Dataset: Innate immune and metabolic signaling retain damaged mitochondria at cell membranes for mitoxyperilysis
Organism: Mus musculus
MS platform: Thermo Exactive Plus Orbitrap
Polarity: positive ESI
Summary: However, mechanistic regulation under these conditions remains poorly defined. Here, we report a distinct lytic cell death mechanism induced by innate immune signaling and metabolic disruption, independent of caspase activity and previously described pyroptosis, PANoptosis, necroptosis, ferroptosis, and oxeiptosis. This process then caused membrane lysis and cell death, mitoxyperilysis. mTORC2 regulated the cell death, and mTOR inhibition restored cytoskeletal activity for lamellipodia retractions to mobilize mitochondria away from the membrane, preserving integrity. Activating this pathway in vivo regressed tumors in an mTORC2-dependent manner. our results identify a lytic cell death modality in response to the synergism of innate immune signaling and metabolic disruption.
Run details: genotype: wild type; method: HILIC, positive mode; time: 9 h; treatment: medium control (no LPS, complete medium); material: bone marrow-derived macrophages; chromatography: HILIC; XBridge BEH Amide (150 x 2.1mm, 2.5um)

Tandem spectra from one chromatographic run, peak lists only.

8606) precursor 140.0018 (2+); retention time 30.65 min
98.975 100
116.986 82
134.996 40
56.965 16
153.007 5

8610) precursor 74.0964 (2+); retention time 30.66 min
74.096 100
57.034 22
56.050 14
59.037 1

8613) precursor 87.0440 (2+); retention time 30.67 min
70.065 100
87.044 72
59.049 12
59.061 8
69.034 6

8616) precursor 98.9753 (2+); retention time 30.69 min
56.965 100
98.975 65
116.986 38

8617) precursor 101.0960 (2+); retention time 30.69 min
57.070 100
55.055 30
119.019 26
59.061 17
59.049 8
53.003 6
60.045 4
56.050 4

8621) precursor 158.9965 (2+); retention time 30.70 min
98.975 100
116.986 81
134.996 40
72.044 12
56.965 10
99.979 7
131.086 7
117.989 7
153.007 5
114.055 3
153.967 3
136.000 3

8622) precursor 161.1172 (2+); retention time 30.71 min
119.019 100
137.030 31
101.008 17
87.044 8
179.040 7
143.035 6
133.065 5
120.020 4
105.070 3
179.057 3
133.101 2

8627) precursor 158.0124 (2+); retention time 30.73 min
98.975 100
116.986 66
134.996 24
116.972 13
56.965 6
152.969 5
153.007 2

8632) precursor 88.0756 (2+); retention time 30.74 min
88.076 100
70.065 26
72.998 3
60.045 3
71.049 2
71.069 1
56.965 1
76.515 1
56.050 1

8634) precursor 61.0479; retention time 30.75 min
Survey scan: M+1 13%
61.048 100
61.042 18

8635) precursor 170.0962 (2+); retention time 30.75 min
170.096 100
111.092 13
92.049 8
93.057 8
70.065 2
68.050 1

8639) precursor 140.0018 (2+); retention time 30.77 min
98.975 100
116.986 79
134.996 41
56.965 14
153.007 6
